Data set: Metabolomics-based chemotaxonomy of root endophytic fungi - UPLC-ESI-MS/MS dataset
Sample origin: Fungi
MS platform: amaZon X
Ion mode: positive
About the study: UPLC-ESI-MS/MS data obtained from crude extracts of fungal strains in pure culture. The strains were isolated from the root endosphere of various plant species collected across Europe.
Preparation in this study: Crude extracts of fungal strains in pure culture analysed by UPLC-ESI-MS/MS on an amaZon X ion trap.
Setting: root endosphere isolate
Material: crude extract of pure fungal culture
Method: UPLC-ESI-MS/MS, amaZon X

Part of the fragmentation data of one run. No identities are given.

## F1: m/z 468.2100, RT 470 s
234.928 10
280.959 10
328.969 11
343.959 10
369.041 11
374.053 10
390.997 19
395.000 12
404.145 13
407.143 19
409.023 35
409.999 9
420.091 50
421.939 13
422.132 9
422.969 20
424.071 11
426.084 11
430.103 11
430.403 9
433.032 16
434.963 13
436.953 32
448.112 88
449.110 54
450.081 100
451.074 47
456.959 11

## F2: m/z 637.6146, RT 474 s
358.940 5
406.950 6
424.977 5
469.007 6
487.073 6
493.057 9
517.128 20
518.212 6
523.088 19
524.099 6
539.110 5
541.124 31
542.074 6
547.110 18
548.135 5
553.123 6
557.135 12
558.119 5
559.075 23
571.100 27
572.165 10
575.157 19
583.127 20
601.168 64
602.166 25
617.149 5
619.180 100
620.180 21

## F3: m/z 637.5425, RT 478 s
406.937 7
469.049 9
487.056 7
493.005 9
517.080 19
523.104 15
524.149 8
529.079 5
539.136 5
541.095 37
542.133 7
547.109 18
553.052 9
557.154 18
558.195 6
559.090 11
565.147 5
571.144 27
572.179 8
575.190 20
576.229 8
583.160 22
584.121 6
601.176 73
602.185 25
617.156 7
619.208 100
620.180 24

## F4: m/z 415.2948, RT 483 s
117.033 4
119.072 100
120.034 9
126.916 4
133.046 17
144.961 2
151.020 5
246.938 9
251.083 2
259.024 4
276.058 7
276.969 12
279.047 7
292.992 2
294.966 21
363.004 3
368.022 2
379.022 20
380.025 6
395.033 8
396.131 5
397.045 34
398.078 9

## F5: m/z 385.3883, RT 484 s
163.994 3
185.050 2
199.045 2
211.071 2
213.082 4
227.074 2
239.034 5
241.079 7
251.107 2
253.139 3
257.054 2
266.999 2
269.078 3
281.154 6
298.125 2
307.142 3
309.144 3
323.102 4
326.065 2
333.083 4
347.103 4
349.112 24
350.139 24
351.116 10
365.077 14
366.081 4
367.073 43
368.122 100

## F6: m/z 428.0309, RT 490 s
203.980 5
206.028 17
206.978 4
209.116 4
239.072 5
260.078 4
284.002 4
298.066 7
299.969 6
302.039 4
316.147 6
321.167 4
326.064 15
328.107 6
340.034 4
344.083 39
345.022 6
346.129 7
349.016 4
360.083 4
382.185 6
386.166 4
392.074 4
400.191 5
408.070 8
409.134 5
410.136 100
411.150 16

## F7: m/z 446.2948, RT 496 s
408.099 4
410.149 11
411.141 4
426.139 17
427.134 7
428.145 100
429.117 31

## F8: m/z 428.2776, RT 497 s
205.994 21
217.987 4
269.023 4
284.054 5
297.983 6
299.084 5
312.090 5
316.011 3
318.176 3
326.028 7
327.056 4
328.082 6
340.040 4
344.033 34
345.091 4
346.111 8
349.062 7
367.161 6
370.126 5
382.069 6
384.135 4
392.122 5
398.058 3
408.106 87
409.092 57
410.135 100
411.104 21
412.115 85

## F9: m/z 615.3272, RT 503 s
383.143 17
384.096 9
435.103 19
447.067 19
453.090 8
455.043 11
459.049 12
465.087 17
477.074 44
483.080 17
495.097 48
496.073 16
501.108 62
502.053 27
519.105 100
520.163 19
525.140 36
531.115 32
543.083 60
544.171 11
549.137 24
561.109 25
577.119 10
579.122 29
580.107 8
595.164 15
597.207 61
598.096 13

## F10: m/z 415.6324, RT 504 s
114.951 2
117.048 3
119.052 100
120.013 12
127.000 6
133.009 14
134.047 2
145.012 6
150.966 4
246.918 7
251.012 3
258.949 4
276.974 12
279.016 8
294.941 39
295.922 2
306.078 3
315.014 4
333.022 4
364.937 2
369.962 3
379.143 9
381.043 3
394.995 3
396.184 5
397.027 50
398.057 16
399.167 4

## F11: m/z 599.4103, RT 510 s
335.008 16
419.053 31
420.029 21
431.040 38
433.019 14
437.076 15
449.075 15
457.047 21
461.152 41
479.065 41
480.105 13
485.083 92
486.076 36
503.141 67
504.119 14
509.103 46
515.089 71
516.111 18
527.114 100
528.034 17
533.122 28
534.084 16
545.134 39
563.171 52
564.172 13
580.173 21
581.169 49
582.189 26

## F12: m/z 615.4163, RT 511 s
307.105 13
435.023 15
447.049 13
453.024 10
455.191 10
459.115 9
465.042 16
477.116 36
495.078 56
496.091 10
499.120 16
501.101 60
502.030 15
513.061 17
519.105 100
520.063 16
525.083 19
526.128 9
531.054 20
543.117 42
549.084 20
561.135 29
577.061 9
579.179 28
595.111 33
596.184 10
597.171 50
598.241 16

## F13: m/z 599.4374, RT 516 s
257.011 22
270.934 12
307.047 12
335.038 19
419.069 27
420.046 13
431.091 36
432.107 16
443.106 13
457.000 13
458.022 12
461.062 45
479.102 30
480.143 19
485.014 100
486.091 21
503.103 51
509.160 34
515.119 63
516.103 23
527.100 83
528.124 23
533.125 24
545.152 23
563.156 66
564.110 19
581.181 83
582.155 29

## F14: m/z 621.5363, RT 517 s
468.137 6
471.034 8
477.025 7
485.077 44
486.068 13
501.152 19
502.085 6
507.072 15
511.041 6
523.104 5
525.116 25
526.157 10
529.004 5
531.080 23
541.090 7
543.056 16
544.159 5
555.095 27
556.163 10
559.192 15
560.260 6
567.031 5
577.156 7
583.085 5
585.172 34
586.185 17
603.172 100
604.176 29

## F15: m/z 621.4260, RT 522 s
467.091 10
471.059 11
477.056 11
485.108 40
486.070 8
499.072 10
501.106 29
507.137 14
523.089 14
525.115 34
526.200 10
529.146 13
531.109 25
541.126 13
543.073 21
553.091 9
555.089 33
556.130 13
559.154 11
567.136 11
583.130 17
584.214 12
585.161 50
586.166 25
601.163 50
602.189 19
603.182 100
604.184 27

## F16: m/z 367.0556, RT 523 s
143.019 7
161.041 9
185.005 14
197.041 8
209.003 8
211.035 8
225.088 7
234.979 6
237.050 8
239.043 12
249.072 7
251.016 8
253.065 12
263.125 7
265.020 10
279.024 11
281.097 7
283.070 7
293.044 22
307.082 13
309.087 8
319.094 10
321.124 21
331.064 19
337.097 20
347.134 24
348.056 13
349.080 100

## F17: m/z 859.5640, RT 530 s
423.084 19
424.072 3
437.139 3
438.041 2
441.058 100
442.047 15
823.485 2

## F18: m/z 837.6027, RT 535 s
337.101 11
355.125 47
365.056 9
381.045 7
383.061 100
399.161 6
401.127 5
407.050 13
417.090 4
419.024 10
421.095 22
422.052 4
423.040 23
425.143 4
433.090 5
434.993 13
435.990 4
436.976 44
439.016 8
450.992 13
452.083 8
453.050 11
747.242 6
765.173 5
800.424 5
817.333 12
818.334 10
819.359 12

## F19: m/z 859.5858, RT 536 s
407.061 7
409.166 5
421.045 4
422.050 4
423.066 22
425.115 9
437.001 7
438.056 4
439.043 28
439.968 5
441.076 100
442.045 7
455.097 15
456.116 4
457.065 9
471.065 5
473.126 7
777.532 7
795.444 5
797.380 5
821.468 10
822.383 11
823.470 6
824.495 5
839.433 25
840.422 24
841.449 18
842.452 9

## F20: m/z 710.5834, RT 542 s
236.056 38
267.131 5
291.043 7
337.040 5
343.014 7
367.051 13
368.053 6
441.035 8
443.059 11
480.215 100
481.205 24
498.277 38
499.139 6
583.236 4
648.401 17
649.362 7
663.308 10
665.303 6
666.432 13
668.144 4
673.377 9
674.333 5
681.343 16
682.402 8
690.371 16
691.322 26
692.336 19
693.328 12

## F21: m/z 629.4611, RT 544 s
365.064 21
383.112 37
435.032 21
444.049 15
449.126 19
459.080 24
467.043 40
477.048 35
483.070 38
501.123 46
502.052 20
509.168 40
510.078 16
525.153 21
531.056 18
533.121 45
545.090 22
557.112 25
561.138 18
563.005 16
575.135 25
579.084 17
591.214 25
593.223 26
609.182 62
610.220 34
611.238 100
612.292 24

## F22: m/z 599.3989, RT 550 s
257.096 29
270.959 16
335.035 19
419.086 21
431.060 36
437.110 19
449.080 20
457.036 25
461.085 69
461.986 16
479.118 42
480.120 14
485.086 100
486.109 23
503.103 59
509.113 33
515.087 65
516.141 24
527.100 91
528.144 26
533.085 38
534.073 17
545.135 48
563.154 64
564.167 28
580.206 22
581.169 85
582.169 39

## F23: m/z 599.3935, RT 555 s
257.103 18
335.009 27
419.066 23
431.099 41
437.055 18
449.029 23
457.056 30
461.075 66
479.082 63
485.118 100
486.058 29
499.072 17
503.118 78
504.108 21
509.117 72
515.159 61
527.084 87
528.101 23
533.090 44
534.130 15
545.155 49
546.104 19
563.134 88
564.210 16
579.185 34
580.108 37
581.185 80
582.161 37

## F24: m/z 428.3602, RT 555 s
145.002 3
203.990 3
206.022 16
207.058 4
239.104 4
285.998 3
298.039 4
300.028 6
316.013 5
323.160 4
326.045 16
327.030 4
328.098 9
329.080 3
340.033 6
344.071 33
345.105 6
346.076 11
349.065 3
354.065 4
360.076 4
370.115 4
382.184 4
384.099 4
408.106 15
409.167 4
410.148 100
411.123 26

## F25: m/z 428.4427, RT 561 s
201.077 4
206.043 14
207.010 4
207.975 4
218.019 4
286.066 5
298.072 7
300.061 8
312.007 4
318.062 9
326.046 13
328.104 6
339.117 4
340.089 4
344.053 18
346.045 9
349.089 4
354.070 14
360.103 6
372.063 6
382.177 5
383.077 12
386.079 6
392.166 5
408.050 7
409.108 5
410.119 100
411.115 33

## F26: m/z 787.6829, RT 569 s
367.044 3
383.094 3
385.126 2
403.048 6
405.046 100
406.068 10
407.019 11
741.437 2
749.398 4
752.282 2
766.988 2
767.386 7
768.310 3
769.476 4
770.229 2

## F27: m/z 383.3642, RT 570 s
157.038 8
159.005 7
187.014 4
208.968 5
211.052 5
226.936 5
228.995 5
234.989 4
239.087 4
255.058 4
267.067 6
269.068 6
276.993 5
295.016 5
306.946 4
309.059 6
313.995 16
319.101 11
326.999 16
335.075 7
337.154 13
345.032 8
347.052 21
355.006 5
363.039 29
364.034 9
365.084 100
366.108 7

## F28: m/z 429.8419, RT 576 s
205.999 4
217.995 2
220.035 3
234.081 4
248.059 3
262.028 2
286.047 3
288.046 4
300.028 6
302.046 8
314.152 3
316.038 10
317.067 2
328.034 4
342.129 2
356.077 4
372.140 2
410.177 7
411.101 4
412.124 100
413.165 16

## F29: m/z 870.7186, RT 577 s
361.150 9
405.062 6
421.046 35
422.057 10
423.050 100
424.051 17
425.043 3
441.079 2
451.120 2
452.129 6
466.120 4
468.139 10
469.122 5
470.170 87
471.163 21
658.378 2
834.515 3
851.392 3
851.603 2
852.438 3

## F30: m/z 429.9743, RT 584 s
206.054 12
218.018 3
234.045 3
274.053 3
286.057 3
288.066 7
298.032 3
300.099 6
302.083 7
309.165 17
310.218 3
316.101 5
326.088 3
328.097 2
330.091 2
344.109 2
354.139 3
356.087 3
370.130 5
410.167 47
411.148 15
412.141 100
413.109 13

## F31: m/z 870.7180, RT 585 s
405.111 4
407.098 5
408.088 3
409.103 27
410.133 7
419.075 7
420.099 6
421.072 44
422.048 11
423.085 55
425.091 8
441.093 5
450.141 4
452.120 10
453.093 4
466.118 4
468.191 13
469.098 5
470.145 100
471.185 9
482.176 6
483.104 4
831.413 4
849.473 9
850.421 8
851.499 13
852.453 7
853.408 3

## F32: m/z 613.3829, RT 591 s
269.046 2
337.139 4
355.123 3
365.063 21
366.115 4
383.069 100
384.026 17
541.173 3
559.170 3
577.165 3
595.183 3
595.911 2

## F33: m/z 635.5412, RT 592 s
199.858 7
200.957 4
205.098 4
217.054 3
252.892 6
278.178 3
306.912 5
361.076 69
362.117 28
377.017 5
392.084 4
401.045 3
405.057 100
406.057 72
407.051 16
422.996 10
423.155 3
428.895 7
430.972 3
444.522 4
453.979 4
485.053 3
571.596 6
591.229 4
607.268 3
616.242 3
617.298 12
624.616 5

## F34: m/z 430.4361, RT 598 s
145.063 4
147.019 5
149.114 5
159.082 4
205.126 7
206.025 14
207.053 5
208.016 7
213.069 5
274.100 4
286.052 7
300.036 18
301.063 5
302.051 10
304.016 5
318.058 17
323.143 5
325.138 4
328.055 8
332.055 4
342.092 4
356.084 5
372.135 6
384.190 8
394.096 5
402.135 8
412.131 100
413.146 21

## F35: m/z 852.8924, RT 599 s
421.090 3
423.039 14
452.131 100
453.135 18

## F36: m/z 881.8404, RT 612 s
419.119 2
448.157 2
450.154 11
451.178 3
452.129 100
453.126 21
862.439 3
863.575 3
864.468 3

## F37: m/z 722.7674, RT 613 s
235.023 2
279.000 5
291.093 18
292.135 3
299.020 4
308.963 2
317.121 2
319.080 3
335.034 12
343.058 2
351.985 3
352.974 2
361.071 2
423.039 4
424.088 3
427.037 3
484.999 2
579.208 4
617.343 7
661.356 9
662.327 3
704.362 3
705.380 100
706.383 24

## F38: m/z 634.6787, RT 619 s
291.082 10
309.107 3
335.084 9
335.998 2
352.976 3
379.010 2
425.027 2
491.130 6
529.245 10
573.282 6
616.388 2
617.333 100
618.372 14

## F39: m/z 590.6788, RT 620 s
255.037 3
291.126 15
292.109 2
335.017 5
447.022 8
447.962 2
485.237 3
573.263 100
574.203 16

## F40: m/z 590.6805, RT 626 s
176.987 2
221.009 2
235.096 3
247.099 2
291.087 13
292.114 5
335.059 5
403.034 2
447.048 9
448.117 3
485.204 4
529.186 4
573.251 100
574.258 15

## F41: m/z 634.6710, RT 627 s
235.041 2
247.050 4
291.105 10
299.068 6
309.030 2
334.980 7
336.094 3
397.121 2
403.052 3
425.097 3
491.023 11
511.952 2
529.267 5
573.241 6
615.089 3
615.280 3
617.334 100
618.281 18

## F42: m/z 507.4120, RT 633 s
155.040 7
170.929 6
242.999 15
243.921 4
259.073 9
273.097 4
286.982 11
299.056 11
341.047 4
349.006 32
381.034 100
382.048 14
397.980 4
407.033 4
407.922 5
421.009 20
422.067 7
440.998 5
442.034 6
442.904 10
443.925 5
458.949 12
459.975 7
460.971 9
487.009 6
488.023 5
488.320 4
490.153 20

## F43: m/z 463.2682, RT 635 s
156.018 4
167.065 6
198.999 7
214.943 7
218.053 5
264.054 5
337.020 100
337.958 16
365.112 13
367.100 5
376.994 13
399.045 5
409.839 4
416.105 16
416.438 5
417.955 32
422.044 4
425.026 6
426.072 6
428.176 7
429.136 9
430.131 5
442.526 5
443.099 17
444.055 23
445.144 19
446.139 14
446.862 4

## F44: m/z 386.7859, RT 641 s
199.103 3
201.082 3
213.050 4
215.098 4
225.040 3
229.065 3
239.023 5
241.088 8
255.059 4
257.045 5
259.112 3
267.144 6
269.118 3
273.031 4
277.135 3
285.044 5
295.045 7
309.089 4
311.044 3
323.175 6
333.124 8
339.068 3
341.038 4
349.117 7
351.120 44
367.137 31
368.112 9
369.085 100

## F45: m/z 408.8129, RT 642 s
145.054 10
173.006 11
183.040 13
201.009 11
204.016 18
206.025 25
223.077 12
235.110 9
238.906 11
265.056 12
280.835 13
298.006 21
299.060 20
300.095 11
314.112 8
319.013 20
328.085 18
338.062 9
340.120 14
352.053 10
362.056 8
376.970 11
379.084 14
382.057 8
389.066 51
390.032 21
391.124 100
392.122 26

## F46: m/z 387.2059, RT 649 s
159.054 3
177.079 5
198.989 3
201.012 4
215.051 5
215.996 2
239.001 3
241.101 6
242.076 2
259.024 2
267.073 6
268.081 4
269.080 4
281.091 2
285.104 3
295.049 6
308.086 2
323.214 2
325.171 2
333.084 8
334.105 2
349.105 5
351.145 40
352.051 10
367.087 5
368.065 2
369.085 100
370.083 18

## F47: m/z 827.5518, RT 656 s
407.100 45
408.126 22
409.103 25
420.060 20
421.061 26
422.007 22
423.058 56
424.060 13
425.070 88
426.076 10
438.039 27
439.136 95
440.070 96
441.054 50
442.086 18
443.005 57
455.067 14
781.408 17
788.402 21
789.405 18
790.480 10
795.351 20
796.440 10
797.383 12
806.490 79
807.441 100
808.440 47
809.427 34

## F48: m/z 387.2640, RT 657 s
161.065 2
199.039 2
215.113 3
225.032 2
227.033 3
241.092 3
253.072 7
255.046 4
267.092 3
269.120 2
277.081 2
293.133 2
295.102 2
309.059 3
311.017 3
323.138 3
333.142 4
339.099 3
349.094 11
350.097 5
351.106 25
352.141 3
367.101 100
368.127 27
369.084 50
370.129 6

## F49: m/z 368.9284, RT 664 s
109.099 9
159.035 8
171.000 7
173.078 7
201.062 9
211.022 9
215.009 11
224.991 9
227.008 7
239.001 20
241.076 12
243.022 9
249.044 6
253.037 10
255.046 10
259.079 8
267.057 17
269.000 9
277.028 11
281.104 7
285.057 8
295.047 14
323.141 14
333.090 21
341.153 11
349.080 23
351.106 100
352.130 17

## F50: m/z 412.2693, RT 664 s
131.077 12
133.111 12
145.103 16
147.064 27
159.032 15
162.065 11
173.049 12
175.999 13
192.034 38
193.955 33
196.147 15
201.117 13
206.025 100
208.021 36
213.027 15
215.088 16
220.045 21
241.089 13
267.067 14
323.184 14
328.025 21
344.114 22
345.111 21
367.073 64
368.073 22
384.086 26
392.217 15
394.121 22

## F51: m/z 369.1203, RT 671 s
157.111 12
197.005 15
199.094 12
201.024 12
211.046 15
215.023 17
225.030 19
227.084 22
229.037 19
239.077 28
241.051 22
243.020 16
251.106 15
253.080 23
255.069 18
265.078 16
267.051 17
269.050 14
271.085 12
293.073 22
311.070 15
321.131 35
322.135 16
331.089 20
339.105 21
349.074 100
350.068 21
351.121 47
